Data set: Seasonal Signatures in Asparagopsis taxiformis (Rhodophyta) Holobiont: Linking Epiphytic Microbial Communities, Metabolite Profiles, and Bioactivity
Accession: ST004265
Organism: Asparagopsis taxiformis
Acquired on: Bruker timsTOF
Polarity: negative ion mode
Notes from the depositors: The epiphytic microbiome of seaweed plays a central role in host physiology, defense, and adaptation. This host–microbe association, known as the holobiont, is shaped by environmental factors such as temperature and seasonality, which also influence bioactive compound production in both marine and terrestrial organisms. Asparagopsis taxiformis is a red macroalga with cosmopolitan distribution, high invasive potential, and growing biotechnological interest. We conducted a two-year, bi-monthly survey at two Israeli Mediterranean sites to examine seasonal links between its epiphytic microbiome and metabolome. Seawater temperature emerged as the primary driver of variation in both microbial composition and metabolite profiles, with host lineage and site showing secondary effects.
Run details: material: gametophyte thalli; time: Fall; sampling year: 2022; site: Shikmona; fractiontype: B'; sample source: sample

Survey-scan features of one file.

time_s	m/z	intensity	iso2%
426	774.8333	2.7e3	-
426	297.2439	2.4e3	-
427	298.7713	2.4e3	-
427	118.9115	1.9e3	-
427	136.8776	1.9e3	-
428	180.8273	4.0e3	-
428	796.8556	3.8e3	-
428	794.8584	3.7e3	-
428	184.8230	3.7e3	-
428	772.8344	2.7e3	-
428	138.8753	2.6e3	-
428	505.3025	1.6e3	-
428	842.8421	1.5e3	-
428	142.9172	1.5e3	-
428	140.9195	1.2e3	-
429	364.9683	3.1e3	-
430	338.7256	3.5e3	-
430	342.7212	2.4e3	-
430	244.7877	1.7e3	-
431	397.2268	2.9e3	-
433	235.1344	2.2e3	-
435	706.9289	1.5e3	-
435	834.8448	1.5e3	-
435	736.9120	1.2e3	-
436	714.9298	4.2e3	-
436	335.2234	4.0e3	-
437	386.6710	3.8e3	-
437	382.6756	3.6e3	-
437	409.2631	1.5e3	-
437	319.2315	1.4e3	-
437	844.9136	1.3e3	-
438	295.2284	2.9e3	-
438	842.8744	1.9e3	-
438	762.9508	1.8e3	-
438	499.3188	1.4e3	-
438	625.0117	1.4e3	-
438	704.9329	1.3e3	-
439	339.1821	3.9e3	-
439	295.1922	3.4e3	-
439	244.8751	1.1e3	-
